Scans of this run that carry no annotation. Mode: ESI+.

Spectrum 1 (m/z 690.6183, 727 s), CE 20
peak 57.034 I=14, peak 59.050 I=100, peak 73.029 I=12, peak 87.045 I=19, peak 89.060 I=9, peak 101.097 I=12, peak 115.076 I=25, peak 117.091 I=63, peak 129.102 I=55, peak 133.086 I=15, peak 138.928 I=7, peak 144.920 I=7, peak 152.042 I=6, peak 157.123 I=7, peak 163.194 I=6, peak 171.138 I=19, peak 175.133 I=44, peak 184.074 I=7, peak 223.741 I=6, peak 233.175 I=26, peak 263.754 I=6, peak 296.304 I=6, peak 375.335 I=9, peak 393.347 I=53, peak 394.351 I=70, peak 411.357 I=25, peak 412.361 I=40, peak 433.330 I=6, peak 440.384 I=18, peak 461.361 I=13, peak 462.364 I=25, peak 467.410 I=12, peak 468.413 I=17, peak 489.390 I=22, peak 490.396 I=40, peak 529.415 I=7

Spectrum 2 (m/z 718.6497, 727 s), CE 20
peak 55.987 I=3, peak 57.034 I=16, peak 59.050 I=100, peak 60.053 I=6, peak 81.071 I=3, peak 87.045 I=12, peak 89.061 I=3, peak 99.081 I=10, peak 101.060 I=3, peak 101.096 I=12, peak 108.086 I=15, peak 115.076 I=22, peak 117.091 I=52, peak 118.095 I=3, peak 133.086 I=4, peak 157.122 I=8, peak 159.138 I=3, peak 162.106 I=2, peak 166.128 I=6, peak 175.133 I=38, peak 176.137 I=3, peak 184.074 I=8, peak 191.129 I=3, peak 195.149 I=6, peak 224.168 I=2, peak 233.175 I=30, peak 234.178 I=4, peak 269.700 I=3, peak 291.216 I=12, peak 309.226 I=3, peak 349.257 I=5, peak 396.981 I=3, peak 407.298 I=5, peak 455.167 I=3, peak 523.380 I=3, peak 577.517 I=7

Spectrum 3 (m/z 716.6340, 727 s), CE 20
peak 52.029 I=6, peak 57.034 I=12, peak 59.050 I=77, peak 69.034 I=7, peak 71.086 I=7, peak 73.029 I=7, peak 87.045 I=10, peak 89.060 I=17, peak 92.986 I=6, peak 99.081 I=14, peak 101.060 I=100, peak 101.097 I=8, peak 103.076 I=9, peak 115.076 I=13, peak 117.092 I=55, peak 133.086 I=25, peak 175.133 I=22, peak 177.112 I=12, peak 214.124 I=7, peak 233.175 I=20, peak 349.259 I=7, peak 575.505 I=8

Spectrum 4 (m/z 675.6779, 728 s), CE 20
peak 57.034 I=11, peak 59.050 I=100, peak 87.045 I=7, peak 99.081 I=11, peak 101.097 I=9, peak 108.086 I=6, peak 115.075 I=19, peak 115.087 I=16, peak 117.091 I=75, peak 118.095 I=6, peak 129.104 I=4, peak 133.086 I=4, peak 154.821 I=4, peak 157.123 I=6, peak 175.133 I=42, peak 176.136 I=10, peak 204.152 I=5, peak 215.202 I=4, peak 233.175 I=27, peak 235.839 I=4, peak 236.224 I=4, peak 249.032 I=4, peak 291.219 I=6, peak 379.333 I=22, peak 393.347 I=5, peak 397.344 I=6, peak 409.206 I=5, peak 428.028 I=5, peak 643.865 I=5

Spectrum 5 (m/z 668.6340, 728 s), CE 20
peak 51.041 I=5, peak 59.050 I=50, peak 66.009 I=5, peak 71.094 I=100, peak 87.045 I=8, peak 89.060 I=10, peak 117.091 I=27, peak 124.081 I=7, peak 175.133 I=11, peak 187.864 I=6, peak 199.134 I=14, peak 215.128 I=10, peak 291.218 I=7, peak 339.289 I=61, peak 369.297 I=8, peak 369.338 I=60, peak 633.581 I=70, peak 657.476 I=7, peak 668.626 I=11

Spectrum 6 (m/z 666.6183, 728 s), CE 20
peak 52.079 I=3, peak 57.035 I=8, peak 59.050 I=100, peak 60.053 I=8, peak 87.045 I=7, peak 92.862 I=4, peak 99.081 I=5, peak 115.076 I=11, peak 117.091 I=63, peak 118.095 I=8, peak 133.086 I=9, peak 175.133 I=31, peak 233.175 I=15, peak 288.922 I=6, peak 311.294 I=6, peak 497.276 I=10, peak 498.277 I=16, peak 552.336 I=5, peak 553.336 I=18, peak 554.338 I=30, peak 573.441 I=4, peak 609.395 I=8, peak 610.402 I=40

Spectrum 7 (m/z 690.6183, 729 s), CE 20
peak 52.037 I=6, peak 57.034 I=13, peak 59.050 I=100, peak 73.029 I=6, peak 87.045 I=15, peak 89.060 I=10, peak 99.081 I=10, peak 108.086 I=7, peak 115.076 I=20, peak 117.091 I=48, peak 124.081 I=7, peak 129.103 I=48, peak 130.106 I=8, peak 133.086 I=10, peak 155.082 I=6, peak 157.122 I=7, peak 168.107 I=7, peak 171.138 I=14, peak 175.134 I=25, peak 233.174 I=24, peak 375.335 I=7, peak 393.347 I=46, peak 394.351 I=64, peak 411.357 I=16, peak 412.361 I=25, peak 439.379 I=7, peak 440.380 I=14, peak 461.362 I=8, peak 462.365 I=25, peak 467.411 I=10, peak 468.412 I=17, peak 469.067 I=6, peak 489.391 I=9, peak 490.393 I=29, peak 518.425 I=12, peak 553.743 I=6

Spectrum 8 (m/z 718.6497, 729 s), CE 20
peak 57.034 I=21, peak 59.050 I=100, peak 60.053 I=4, peak 73.029 I=3, peak 79.970 I=2, peak 87.045 I=12, peak 97.066 I=3, peak 99.081 I=9, peak 101.060 I=4, peak 101.097 I=12, peak 108.086 I=12, peak 115.076 I=20, peak 117.091 I=55, peak 118.095 I=3, peak 133.086 I=4, peak 137.107 I=7, peak 148.831 I=2, peak 157.123 I=9, peak 159.138 I=4, peak 166.128 I=8, peak 175.133 I=41, peak 176.136 I=5, peak 184.074 I=9, peak 195.149 I=5, peak 204.155 I=3, peak 205.861 I=2, peak 213.166 I=3, peak 222.119 I=2, peak 224.170 I=4, peak 233.175 I=27, peak 234.179 I=4, peak 291.217 I=7, peak 349.257 I=4, peak 407.303 I=3, peak 547.542 I=2, peak 577.518 I=8

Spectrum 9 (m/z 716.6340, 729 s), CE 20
peak 57.034 I=8, peak 59.050 I=73, peak 73.029 I=11, peak 87.045 I=10, peak 89.060 I=15, peak 99.081 I=6, peak 101.060 I=100, peak 115.076 I=13, peak 117.091 I=43, peak 124.080 I=6, peak 133.086 I=25, peak 146.094 I=7, peak 156.189 I=6, peak 159.102 I=9, peak 175.133 I=27, peak 177.112 I=8, peak 214.052 I=6, peak 233.174 I=17, peak 291.216 I=7, peak 415.347 I=6, peak 516.411 I=7, peak 575.510 I=8

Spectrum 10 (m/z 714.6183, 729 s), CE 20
peak 57.034 I=32, peak 59.050 I=100, peak 87.045 I=20, peak 89.060 I=14, peak 101.060 I=44, peak 115.076 I=27, peak 117.091 I=67, peak 157.123 I=16, peak 175.133 I=35, peak 233.174 I=34, peak 551.499 I=25

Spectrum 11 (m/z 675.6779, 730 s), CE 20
peak 57.034 I=16, peak 59.050 I=100, peak 89.060 I=4, peak 92.873 I=4, peak 99.081 I=6, peak 101.096 I=6, peak 108.086 I=6, peak 115.076 I=17, peak 115.087 I=18, peak 117.091 I=73, peak 118.095 I=9, peak 122.162 I=4, peak 137.106 I=4, peak 157.123 I=9, peak 175.133 I=38, peak 176.136 I=4, peak 188.945 I=4, peak 195.148 I=5, peak 233.174 I=21, peak 291.218 I=4, peak 349.255 I=4, peak 379.332 I=27, peak 393.347 I=6, peak 397.340 I=7, peak 565.922 I=4, peak 585.156 I=4, peak 587.796 I=4

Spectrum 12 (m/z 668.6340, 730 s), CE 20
peak 54.981 I=10, peak 57.034 I=12, peak 59.050 I=99, peak 87.045 I=15, peak 89.060 I=11, peak 115.076 I=9, peak 117.091 I=49, peak 175.133 I=33, peak 199.133 I=35, peak 215.128 I=26, peak 233.175 I=19, peak 283.262 I=21, peak 311.296 I=13, peak 312.289 I=11, peak 339.289 I=77, peak 350.772 I=11, peak 369.338 I=81, peak 547.728 I=12, peak 633.581 I=100, peak 668.625 I=18

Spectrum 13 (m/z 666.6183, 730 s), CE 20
peak 57.034 I=12, peak 59.050 I=100, peak 71.091 I=26, peak 71.095 I=48, peak 71.098 I=14, peak 87.045 I=11, peak 89.060 I=5, peak 99.081 I=7, peak 101.096 I=8, peak 115.076 I=14, peak 117.091 I=64, peak 118.094 I=5, peak 159.138 I=5, peak 167.017 I=3, peak 175.133 I=31, peak 176.137 I=7, peak 233.175 I=17, peak 234.179 I=5, peak 291.215 I=9, peak 311.294 I=8, peak 407.299 I=8, peak 497.275 I=13, peak 498.276 I=16, peak 553.336 I=22, peak 554.341 I=37, peak 609.396 I=11, peak 610.403 I=45

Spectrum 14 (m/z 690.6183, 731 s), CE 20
peak 57.034 I=16, peak 59.050 I=100, peak 81.071 I=5, peak 87.045 I=15, peak 89.060 I=6, peak 99.081 I=7, peak 101.096 I=9, peak 108.086 I=12, peak 115.076 I=25, peak 117.092 I=49, peak 129.103 I=38, peak 133.086 I=8, peak 137.107 I=6, peak 157.122 I=8, peak 168.107 I=6, peak 171.138 I=16, peak 175.133 I=32, peak 184.074 I=6, peak 187.876 I=5, peak 233.175 I=14, peak 269.107 I=5, peak 291.218 I=6, peak 393.349 I=44, peak 394.350 I=65, peak 411.357 I=23, peak 412.361 I=24, peak 418.879 I=8, peak 440.384 I=8, peak 461.361 I=12, peak 462.363 I=25, peak 468.411 I=12, peak 489.393 I=18, peak 490.397 I=29, peak 496.444 I=13, peak 518.426 I=19

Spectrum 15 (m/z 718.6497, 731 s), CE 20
peak 57.034 I=23, peak 59.050 I=100, peak 73.029 I=3, peak 82.114 I=2, peak 87.045 I=12, peak 89.060 I=3, peak 99.081 I=12, peak 101.097 I=12, peak 108.086 I=10, peak 115.076 I=22, peak 117.091 I=51, peak 133.086 I=4, peak 137.107 I=5, peak 146.112 I=3, peak 157.122 I=9, peak 159.138 I=5, peak 166.127 I=4, peak 175.133 I=30, peak 177.112 I=3, peak 184.073 I=7, peak 204.154 I=5, peak 220.068 I=2, peak 233.175 I=27, peak 234.178 I=5, peak 262.195 I=3, peak 289.956 I=3, peak 291.218 I=8, peak 340.802 I=3, peak 349.256 I=3, peak 425.316 I=4, peak 577.521 I=8

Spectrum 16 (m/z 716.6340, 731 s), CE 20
peak 54.008 I=5, peak 57.035 I=11, peak 59.050 I=60, peak 73.029 I=6, peak 76.974 I=5, peak 87.045 I=10, peak 89.060 I=16, peak 99.081 I=7, peak 101.060 I=100, peak 115.076 I=13, peak 117.091 I=47, peak 133.086 I=16, peak 159.101 I=10, peak 175.133 I=19, peak 177.112 I=8, peak 233.175 I=19, peak 291.217 I=6, peak 367.194 I=5, peak 516.412 I=5, peak 575.507 I=5, peak 656.518 I=6

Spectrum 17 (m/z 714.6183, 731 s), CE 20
peak 57.034 I=19, peak 59.050 I=100, peak 63.931 I=13, peak 82.027 I=13, peak 87.045 I=16, peak 99.081 I=15, peak 101.060 I=26, peak 108.086 I=12, peak 108.935 I=13, peak 115.076 I=11, peak 117.091 I=61, peak 157.122 I=15, peak 175.133 I=42, peak 231.864 I=13, peak 233.175 I=29, peak 237.115 I=11, peak 283.261 I=15, peak 441.324 I=24, peak 441.387 I=13

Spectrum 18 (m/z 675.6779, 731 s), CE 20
peak 57.035 I=9, peak 59.050 I=100, peak 68.979 I=4, peak 73.030 I=3, peak 87.045 I=7, peak 99.081 I=9, peak 101.097 I=10, peak 108.086 I=8, peak 115.076 I=18, peak 115.087 I=18, peak 117.091 I=65, peak 118.095 I=11, peak 120.146 I=4, peak 157.122 I=6, peak 175.133 I=41, peak 222.053 I=4, peak 233.175 I=17, peak 379.333 I=28, peak 389.404 I=4, peak 397.343 I=10, peak 558.016 I=4

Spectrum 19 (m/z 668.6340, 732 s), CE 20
peak 57.035 I=20, peak 59.050 I=100, peak 70.892 I=14, peak 87.045 I=23, peak 99.081 I=13, peak 115.076 I=28, peak 117.091 I=62, peak 175.133 I=36, peak 199.133 I=54, peak 215.128 I=31, peak 233.174 I=26, peak 283.263 I=23, peak 311.259 I=14, peak 311.296 I=14, peak 339.290 I=72, peak 369.337 I=56, peak 383.175 I=14, peak 407.382 I=16, peak 633.581 I=85

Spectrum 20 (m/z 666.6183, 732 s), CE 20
peak 57.035 I=13, peak 59.050 I=100, peak 60.053 I=7, peak 87.044 I=5, peak 89.060 I=5, peak 99.082 I=5, peak 101.097 I=10, peak 108.086 I=6, peak 115.076 I=16, peak 117.091 I=69, peak 118.095 I=9, peak 133.086 I=5, peak 135.992 I=5, peak 173.883 I=5, peak 175.119 I=5, peak 175.133 I=33, peak 233.175 I=21, peak 234.177 I=6, peak 311.294 I=7, peak 409.253 I=4, peak 497.273 I=11, peak 498.277 I=9, peak 552.336 I=5, peak 553.338 I=27, peak 554.341 I=37, peak 609.391 I=9, peak 610.402 I=28

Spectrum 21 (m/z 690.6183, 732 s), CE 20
peak 57.034 I=16, peak 59.050 I=100, peak 73.029 I=12, peak 87.045 I=13, peak 89.060 I=8, peak 99.081 I=7, peak 101.096 I=7, peak 108.086 I=9, peak 115.076 I=18, peak 117.091 I=53, peak 129.102 I=52, peak 131.089 I=6, peak 133.085 I=9, peak 146.093 I=7, peak 157.122 I=14, peak 171.138 I=22, peak 175.116 I=9, peak 175.133 I=30, peak 177.112 I=13, peak 184.073 I=6, peak 233.175 I=32, peak 349.261 I=5, peak 376.340 I=13, peak 393.347 I=56, peak 394.350 I=63, peak 411.356 I=31, peak 412.361 I=28, peak 418.880 I=8, peak 440.383 I=9, peak 461.363 I=14, peak 462.365 I=25, peak 463.869 I=6, peak 468.413 I=15, peak 490.396 I=20, peak 496.445 I=8, peak 518.427 I=23

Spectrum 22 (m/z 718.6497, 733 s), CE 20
peak 54.064 I=2, peak 57.034 I=19, peak 57.039 I=3, peak 59.050 I=100, peak 60.053 I=3, peak 84.099 I=2, peak 87.045 I=11, peak 89.060 I=3, peak 99.081 I=10, peak 101.060 I=3, peak 101.097 I=12, peak 108.086 I=11, peak 115.076 I=20, peak 117.091 I=44, peak 118.095 I=4, peak 133.086 I=4, peak 137.107 I=3, peak 157.123 I=7, peak 166.128 I=6, peak 175.133 I=34, peak 176.136 I=5, peak 184.073 I=10, peak 195.148 I=3, peak 215.167 I=3, peak 224.171 I=3, peak 233.175 I=27, peak 288.917 I=2, peak 291.216 I=6, peak 349.259 I=5, peak 407.302 I=2, peak 577.520 I=8

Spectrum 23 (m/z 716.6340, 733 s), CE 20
peak 53.024 I=5, peak 57.035 I=5, peak 59.050 I=64, peak 73.029 I=6, peak 87.063 I=7, peak 89.060 I=17, peak 101.060 I=100, peak 103.076 I=10, peak 115.076 I=11, peak 117.091 I=43, peak 126.014 I=5, peak 133.086 I=16, peak 157.122 I=6, peak 175.133 I=27, peak 177.112 I=9, peak 190.121 I=7, peak 227.057 I=6, peak 233.175 I=11, peak 254.842 I=6, peak 291.221 I=7, peak 395.723 I=6, peak 516.413 I=15, peak 544.441 I=11

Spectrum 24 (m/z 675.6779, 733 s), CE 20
peak 57.034 I=13, peak 57.087 I=5, peak 59.050 I=100, peak 60.053 I=8, peak 87.045 I=8, peak 99.081 I=8, peak 101.097 I=10, peak 102.068 I=6, peak 108.086 I=7, peak 115.076 I=28, peak 115.087 I=19, peak 117.091 I=79, peak 118.095 I=10, peak 161.160 I=5, peak 166.128 I=5, peak 166.924 I=5, peak 175.133 I=32, peak 176.137 I=11, peak 210.770 I=4, peak 233.175 I=23, peak 240.295 I=6, peak 291.217 I=8, peak 379.333 I=33, peak 393.341 I=6, peak 397.344 I=11, peak 597.475 I=6

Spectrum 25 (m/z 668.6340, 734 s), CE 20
peak 57.034 I=20, peak 59.050 I=100, peak 87.045 I=19, peak 89.060 I=12, peak 115.076 I=13, peak 117.091 I=62, peak 156.205 I=14, peak 175.133 I=27, peak 191.943 I=14, peak 199.134 I=54, peak 203.862 I=13, peak 215.128 I=26, peak 221.137 I=14, peak 227.200 I=18, peak 233.175 I=28, peak 270.774 I=16, peak 283.263 I=15, peak 306.770 I=14, peak 316.873 I=15, peak 339.291 I=46, peak 369.337 I=39, peak 409.334 I=18, peak 563.503 I=15, peak 633.584 I=72

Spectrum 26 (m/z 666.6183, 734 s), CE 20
peak 57.034 I=13, peak 59.050 I=100, peak 60.053 I=9, peak 73.029 I=5, peak 80.055 I=5, peak 87.045 I=6, peak 89.061 I=7, peak 99.081 I=6, peak 101.097 I=8, peak 108.086 I=6, peak 115.076 I=16, peak 117.091 I=82, peak 118.094 I=9, peak 133.086 I=11, peak 175.133 I=34, peak 176.137 I=9, peak 190.096 I=5, peak 233.174 I=26, peak 234.176 I=6, peak 291.219 I=6, peak 311.294 I=7, peak 339.892 I=5, peak 496.270 I=8, peak 497.273 I=10, peak 498.276 I=12, peak 553.336 I=25, peak 554.338 I=41, peak 609.397 I=17, peak 610.401 I=42

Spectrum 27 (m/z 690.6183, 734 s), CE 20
peak 57.034 I=17, peak 59.050 I=100, peak 71.092 I=60, peak 71.096 I=40, peak 71.099 I=16, peak 87.045 I=15, peak 89.061 I=7, peak 99.081 I=11, peak 101.097 I=9, peak 108.086 I=13, peak 115.076 I=20, peak 117.091 I=61, peak 129.103 I=39, peak 133.086 I=11, peak 157.123 I=7, peak 171.138 I=19, peak 175.133 I=31, peak 184.073 I=10, peak 233.175 I=26, peak 376.341 I=9, peak 393.347 I=50, peak 394.351 I=52, peak 411.357 I=30, peak 412.361 I=35, peak 434.332 I=15, peak 439.376 I=10, peak 440.385 I=13, peak 461.360 I=12, peak 462.365 I=17, peak 467.411 I=7, peak 468.416 I=15, peak 489.392 I=9, peak 490.395 I=31, peak 496.445 I=12, peak 517.422 I=7, peak 518.421 I=30

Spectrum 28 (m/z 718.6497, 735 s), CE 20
peak 57.034 I=24, peak 59.050 I=100, peak 87.045 I=12, peak 89.060 I=3, peak 96.010 I=2, peak 99.081 I=11, peak 101.096 I=8, peak 108.086 I=13, peak 115.076 I=19, peak 117.091 I=56, peak 118.094 I=3, peak 133.086 I=3, peak 137.107 I=3, peak 157.122 I=9, peak 159.138 I=3, peak 166.128 I=7, peak 173.118 I=3, peak 175.133 I=37, peak 176.136 I=3, peak 184.074 I=6, peak 195.149 I=4, peak 199.133 I=2, peak 224.167 I=2, peak 233.175 I=20, peak 234.178 I=4, peak 245.790 I=2, peak 253.190 I=2, peak 262.194 I=4, peak 291.216 I=6, peak 349.258 I=4, peak 350.262 I=3, peak 425.310 I=3, peak 433.004 I=3, peak 541.388 I=3, peak 577.518 I=9, peak 582.307 I=2

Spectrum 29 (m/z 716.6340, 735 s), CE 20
peak 57.034 I=16, peak 57.057 I=6, peak 59.050 I=67, peak 66.069 I=5, peak 87.045 I=15, peak 89.060 I=12, peak 90.003 I=5, peak 99.081 I=7, peak 101.060 I=100, peak 101.097 I=8, peak 103.075 I=8, peak 115.076 I=8, peak 117.091 I=46, peak 118.987 I=6, peak 133.086 I=20, peak 146.094 I=12, peak 169.968 I=6, peak 175.117 I=7, peak 175.133 I=26, peak 177.113 I=11, peak 196.102 I=6, peak 230.847 I=6, peak 233.175 I=22, peak 412.351 I=7, peak 433.109 I=5, peak 433.329 I=7, peak 462.364 I=10, peak 488.383 I=11, peak 494.431 I=17, peak 515.407 I=17, peak 516.411 I=36, peak 543.435 I=7, peak 544.440 I=14

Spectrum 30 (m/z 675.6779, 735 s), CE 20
peak 57.034 I=12, peak 59.050 I=100, peak 60.054 I=6, peak 87.045 I=8, peak 99.081 I=7, peak 101.097 I=12, peak 108.086 I=12, peak 115.076 I=17, peak 115.087 I=22, peak 117.091 I=76, peak 118.095 I=8, peak 133.086 I=6, peak 168.107 I=5, peak 175.133 I=45, peak 176.135 I=6, peak 190.121 I=5, peak 193.866 I=4, peak 222.861 I=4, peak 233.175 I=20, peak 291.217 I=9, peak 312.879 I=4, peak 379.332 I=24, peak 393.346 I=5, peak 397.342 I=10, peak 402.440 I=5, peak 495.272 I=5

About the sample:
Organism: Homo sapiens
Acquired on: Thermo Q Exactive Plus Orbitrap
This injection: material: adipose tissue; clinical group: lean; depot location: Visceral
Data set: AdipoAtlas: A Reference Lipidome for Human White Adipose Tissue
